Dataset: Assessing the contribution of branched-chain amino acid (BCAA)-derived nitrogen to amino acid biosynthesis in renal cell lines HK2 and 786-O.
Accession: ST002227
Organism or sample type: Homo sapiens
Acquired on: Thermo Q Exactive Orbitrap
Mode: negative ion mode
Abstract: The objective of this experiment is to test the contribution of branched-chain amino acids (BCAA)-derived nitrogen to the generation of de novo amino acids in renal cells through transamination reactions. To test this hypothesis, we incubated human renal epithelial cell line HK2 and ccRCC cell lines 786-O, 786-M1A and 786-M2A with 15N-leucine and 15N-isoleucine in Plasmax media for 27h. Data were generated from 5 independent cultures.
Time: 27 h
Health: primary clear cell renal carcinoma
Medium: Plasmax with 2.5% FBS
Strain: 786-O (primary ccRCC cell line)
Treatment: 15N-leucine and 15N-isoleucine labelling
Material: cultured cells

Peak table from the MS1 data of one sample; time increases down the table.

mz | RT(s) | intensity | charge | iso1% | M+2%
545.967 | 799 | 5.9e4 | - | - | -
187.024 | 799 | 4.9e4 | - | - | -
263.474 | 801 | 1.9e5 | 2 | 38 | -
76.970 | 801 | 1.8e5 | - | - | -
358.868 | 801 | 9.1e4 | - | - | -
140.071 | 801 | 5.7e4 | - | - | -
408.878 | 801 | 5.0e4 | - | - | -
371.065 | 801 | 4.7e4 | - | - | -
527.954 | 802 | 4.7e5 | 1 | 49 | -
274.056 | 802 | 1.4e5 | - | - | -
96.977 | 803 | 1.9e5 | - | - | -
330.901 | 803 | 1.7e5 | 1 | 18 | -
176.895 | 803 | 5.5e4 | - | - | -
390.867 | 803 | 5.1e4 | - | - | -
348.911 | 803 | 4.7e4 | - | - | -
214.070 | 803 | 4.6e4 | - | - | -
88.988 | 804 | 3.3e5 | - | - | -
312.890 | 804 | 1.8e5 | - | - | -
94.993 | 804 | 1.4e5 | - | - | -
402.010 | 804 | 9.8e4 | - | - | -
543.934 | 804 | 5.9e4 | - | - | -
253.923 | 804 | 4.8e4 | - | - | -
125.900 | 806 | 1.7e5 | - | - | -
430.826 | 806 | 9.7e4 | - | - | -
273.001 | 806 | 5.5e4 | - | - | -
428.836 | 806 | 5.0e4 | - | - | -
354.060 | 807 | 5.5e4 | - | - | -
121.065 | 808 | 6.6e4 | - | - | -
290.967 | 809 | 7.8e4 | - | - | -
340.929 | 809 | 6.4e4 | - | - | -
288.949 | 809 | 5.0e4 | - | - | -
105.936 | 811 | 6.3e5 | - | - | -
191.008 | 811 | 1.6e5 | - | - | -
189.040 | 811 | 6.2e4 | - | - | -
191.044 | 811 | 6.1e4 | - | - | -
93.019 | 811 | 5.3e4 | - | - | -
96.973 | 812 | 9.5e4 | - | - | -
262.056 | 812 | 8.8e4 | - | - | -
191.004 | 812 | 6.5e4 | - | - | -
500.809 | 812 | 5.0e4 | - | - | -
121.029 | 814 | 7.6e5 | - | - | -
191.010 | 814 | 2.6e5 | - | - | -
87.008 | 814 | 1.9e5 | - | - | -
96.977 | 814 | 1.8e5 | - | - | -
205.034 | 816 | 1.6e5 | - | - | -
604.069 | 816 | 1.5e5 | 1 | 29 | -
219.185 | 816 | 7.5e4 | - | - | -
131.034 | 816 | 6.2e4 | - | - | -
180.841 | 816 | 5.2e4 | - | - | -
184.954 | 816 | 4.9e4 | - | - | -
147.029 | 817 | 2.0e5 | - | - | -
294.992 | 817 | 1.3e5 | - | - | -
113.060 | 817 | 6.4e4 | - | - | -
105.936 | 818 | 6.2e5 | - | - | -
125.899 | 818 | 1.8e5 | - | - | -
76.970 | 818 | 1.8e5 | - | - | -
140.071 | 819 | 5.4e4 | - | - | -
94.993 | 821 | 1.8e5 | - | - | -
175.024 | 821 | 7.5e4 | - | - | -
380.850 | 821 | 6.6e4 | - | - | -
157.050 | 821 | 5.0e4 | - | - | -
84.009 | 822 | 6.5e5 | - | - | -
96.960 | 822 | 4.1e5 | - | - | -
198.954 | 822 | 9.5e4 | - | - | -
508.988 | 822 | 4.9e4 | - | - | -
144.975 | 823 | 3.5e5 | - | - | -
304.078 | 823 | 1.8e5 | - | - | -
85.029 | 823 | 1.8e5 | - | - | -
330.861 | 823 | 1.2e5 | - | - | -
191.044 | 823 | 9.3e4 | - | - | -
254.881 | 825 | 2.6e5 | - | - | -
96.977 | 825 | 2.2e5 | - | - | -
78.919 | 825 | 1.9e5 | - | - | -
87.008 | 825 | 1.8e5 | - | - | -
305.074 | 825 | 9.4e4 | - | - | -
96.972 | 825 | 8.8e4 | - | - | -
130.050 | 825 | 8.4e4 | - | - | -
209.008 | 825 | 6.0e4 | - | - | -
178.844 | 825 | 6.0e4 | - | - | -
372.970 | 825 | 5.7e4 | - | - | -
105.936 | 826 | 6.5e5 | - | - | -
191.028 | 826 | 1.9e5 | - | - | -
166.022 | 826 | 5.7e4 | - | - | -
95.980 | 827 | 2.9e5 | - | - | -
96.977 | 827 | 2.3e5 | - | - | -
190.991 | 827 | 9.7e4 | - | - | -
219.185 | 827 | 7.2e4 | - | - | -
191.005 | 827 | 5.3e4 | - | - | -
174.012 | 827 | 4.8e4 | - | - | -
113.024 | 827 | 4.7e4 | - | - | -
87.008 | 828 | 1.4e5 | - | - | -
99.925 | 828 | 1.1e5 | - | - | -
219.163 | 828 | 9.2e4 | - | - | -
154.998 | 828 | 6.5e4 | - | - | -
527.972 | 828 | 5.3e4 | - | - | -
154.087 | 830 | 8.0e4 | - | - | -
94.993 | 831 | 2.0e5 | - | - | -
191.030 | 831 | 1.3e5 | - | - | -
402.832 | 831 | 5.9e4 | - | - | -
396.815 | 831 | 5.9e4 | - | - | -
